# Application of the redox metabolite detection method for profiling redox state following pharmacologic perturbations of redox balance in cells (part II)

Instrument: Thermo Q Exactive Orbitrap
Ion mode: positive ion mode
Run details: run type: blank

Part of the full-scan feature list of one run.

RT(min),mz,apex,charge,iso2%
0.14,74.096,1.5e7,-,-
0.32,208.934,1.9e5,-,-
0.32,254.994,4.7e4,-,-
0.42,212.033,5.2e4,-,-
0.42,185.154,5.1e4,-,-
0.44,214.253,4.9e4,-,-
0.47,124.087,3.7e6,-,-
0.49,74.096,1.8e7,-,-
0.49,139.123,8.4e6,-,-
0.49,151.012,6.9e4,-,-
0.49,111.117,4.8e4,-,-
0.49,415.042,4.6e4,-,-
0.54,230.916,1.4e5,-,-
0.57,167.154,4.1e6,-,-
0.57,116.126,7.4e4,-,-
0.57,383.217,4.6e4,-,-
0.59,74.096,1.9e7,-,-
0.59,139.123,9.9e6,-,-
0.59,130.159,4.5e6,-,-
0.59,143.154,3.5e5,-,-
0.59,140.120,6.7e4,-,-
0.59,216.056,6.2e4,-,-
0.59,200.165,4.7e4,-,-
0.59,138.091,4.6e4,-,-
0.62,164.921,4.7e4,-,-
0.67,128.954,3.6e5,-,-
0.67,103.956,7.4e4,-,-
0.69,107.070,4.7e4,-,-
0.74,118.086,1.4e6,-,-
0.74,135.080,4.7e4,-,-
0.74,533.387,4.7e4,-,-
0.77,250.051,6.0e4,-,-
0.77,471.105,5.0e4,-,-
0.77,221.074,4.9e4,-,-
0.77,325.220,4.8e4,-,-
0.79,112.076,3.8e5,-,-
0.79,143.118,1.1e5,-,-
0.79,173.129,9.5e4,-,-
0.79,476.307,9.2e4,-,-
0.79,140.120,8.3e4,-,-
0.82,99.092,6.3e4,-,-
0.82,127.123,5.8e4,-,-
0.82,113.060,4.8e4,-,-
0.82,128.082,4.8e4,-,-
0.82,516.389,4.6e4,-,-
0.82,200.201,4.6e4,-,-
0.84,416.285,6.3e4,-,-
0.84,428.337,4.6e4,-,-
0.84,143.107,4.6e4,-,-
0.86,154.134,1.1e5,-,-
0.86,365.105,9.7e4,-,-
0.86,196.181,6.4e4,-,-
0.86,520.333,6.4e4,-,-
0.86,343.295,5.9e4,-,-
0.86,359.237,5.4e4,-,-
0.86,161.165,5.3e4,-,-
0.86,198.124,4.9e4,-,-
0.86,577.413,4.8e4,-,-
0.89,546.400,5.2e4,-,-
0.89,417.314,5.0e4,-,-
0.89,322.259,4.9e4,-,-
0.91,151.975,5.1e4,-,-
0.94,210.181,6.9e4,-,-
0.94,171.100,4.5e4,-,-
0.96,139.117,7.1e4,-,-
0.96,126.066,6.9e4,-,-
0.96,141.983,4.6e4,-,-
1.05,74.094,1.1e5,-,-
1.05,101.107,6.8e4,-,-
1.05,117.110,6.2e4,-,-
1.05,740.637,5.1e4,-,-
1.05,91.054,4.5e4,-,-
1.12,432.280,1.4e5,-,-
1.12,162.907,6.8e4,-,-
1.12,197.176,5.4e4,-,-
1.12,388.181,4.9e4,-,-
1.16,74.096,1.8e7,1,-
1.16,139.123,1.0e7,-,-
1.16,125.107,2.5e6,-,-
1.16,184.889,7.4e4,-,-
1.16,488.300,6.1e4,-,-
1.16,294.227,5.0e4,-,-
1.16,178.036,4.5e4,-,-
1.20,388.254,1.6e5,-,-
1.20,186.196,8.3e4,-,-
1.20,384.403,5.2e4,-,-
1.20,197.154,4.6e4,-,-
1.23,126.111,2.0e5,-,-
1.23,74.094,1.2e5,-,-
1.23,236.222,7.1e4,-,-
1.23,127.123,6.2e4,-,-
1.23,416.285,6.0e4,-,-
1.23,179.064,5.8e4,-,-
1.23,139.117,5.7e4,-,-
1.23,177.149,5.0e4,-,-
1.27,533.387,5.0e4,-,-
1.31,123.117,4.8e4,-,-
1.31,251.047,4.6e4,-,-
1.38,185.117,5.8e4,-,-
1.38,532.439,5.6e4,-,-
1.38,343.295,5.1e4,-,-
1.38,140.120,5.0e4,-,-
1.38,188.129,4.8e4,-,-
1.38,127.087,4.6e4,-,-
1.41,124.087,3.7e6,-,-
1.41,180.982,5.8e4,-,-
1.41,171.101,5.0e4,-,-
1.41,220.133,4.9e4,-,-
1.45,125.084,5.4e4,-,-
1.45,101.107,5.1e4,-,-
1.45,168.123,5.1e4,-,-
1.45,183.102,4.7e4,-,-
1.49,74.094,1.0e5,-,-
1.49,212.106,4.8e4,-,-
1.49,74.080,4.7e4,-,-
1.49,237.169,4.6e4,-,-
1.52,306.300,6.8e4,-,-
1.52,212.024,5.7e4,-,-
1.52,390.285,5.5e4,-,-
1.52,179.064,5.1e4,-,-
1.52,213.185,4.9e4,-,-
1.52,340.284,4.6e4,-,-
1.56,74.096,1.5e7,-,-
1.56,238.180,4.8e4,-,-
1.56,172.097,4.8e4,-,-
1.56,405.300,4.5e4,-,-
1.60,139.123,6.0e6,-,-
1.60,421.321,6.0e4,-,-
1.60,143.107,5.7e4,-,-
1.60,225.196,4.8e4,-,-
1.63,628.194,4.9e5,1,-
1.63,702.213,4.3e5,1,48
1.63,742.500,3.7e5,1,-
1.63,776.231,3.4e5,-,-
1.63,777.232,2.9e5,1,-
1.63,850.250,2.4e5,1,53
1.63,714.468,2.3e5,-,-
1.63,730.245,1.9e5,1,-
1.63,804.263,1.2e5,-,-
1.63,74.099,1.1e5,-,-
1.63,736.544,9.3e4,-,-
1.67,637.494,5.8e5,1,-
1.67,371.101,3.6e5,1,-
1.67,554.176,3.0e5,1,-
1.67,223.064,2.2e5,-,-
1.67,682.551,2.2e5,-,-
1.67,656.226,2.1e5,1,-
1.67,708.513,1.9e5,1,-
1.67,582.207,1.9e5,-,-
1.67,635.478,1.7e5,-,-
1.67,297.082,1.6e5,-,-
1.67,710.584,1.2e5,-,-
1.67,445.120,8.7e4,-,-
1.67,686.201,6.9e4,-,-
1.67,663.453,6.7e4,-,-
1.67,612.182,5.8e4,-,-
1.67,123.117,5.8e4,-,-
1.67,509.190,5.6e4,-,-
1.67,210.930,5.2e4,-,-
1.71,389.111,6.9e4,-,-
1.71,760.219,6.5e4,-,-
1.71,193.134,4.5e4,-,-
1.74,237.196,5.9e5,-,-
1.74,372.258,6.8e4,-,-
1.74,125.036,5.7e4,-,-
1.74,139.117,4.6e4,-,-
1.78,306.300,7.3e4,-,-
1.78,249.206,4.6e4,-,-
1.81,153.127,5.1e4,-,-
1.81,267.172,4.7e4,-,-
1.81,278.269,4.6e4,-,-
1.85,314.232,2.3e5,-,-
1.85,169.086,1.3e5,-,-
1.85,288.217,1.3e5,-,-
1.85,472.363,5.1e4,-,-
1.85,131.118,4.9e4,-,-
1.85,322.295,4.5e4,-,-
1.89,74.096,1.3e7,-,-
1.89,316.211,1.2e5,-,-
1.89,488.301,5.3e4,-,-
1.89,384.403,4.9e4,-,-
1.89,195.138,4.8e4,-,-
1.89,280.175,4.7e4,-,-
1.92,300.217,6.9e5,-,-
1.92,255.159,1.5e5,-,-
1.92,272.185,1.1e5,-,-
1.92,328.248,9.5e4,-,-
1.92,180.159,5.7e4,-,-
1.92,309.227,5.5e4,-,-
1.92,247.227,5.2e4,-,-
1.96,177.149,5.3e4,-,-
1.96,546.400,4.8e4,-,-
1.96,290.269,4.7e4,-,-
1.96,235.080,4.6e4,-,-
2.00,296.243,5.7e4,-,-
2.00,502.374,4.5e4,-,-
2.03,343.295,6.1e4,-,-
2.07,365.105,7.2e4,-,-
2.07,73.065,7.0e4,-,-
2.07,410.186,5.1e4,-,-
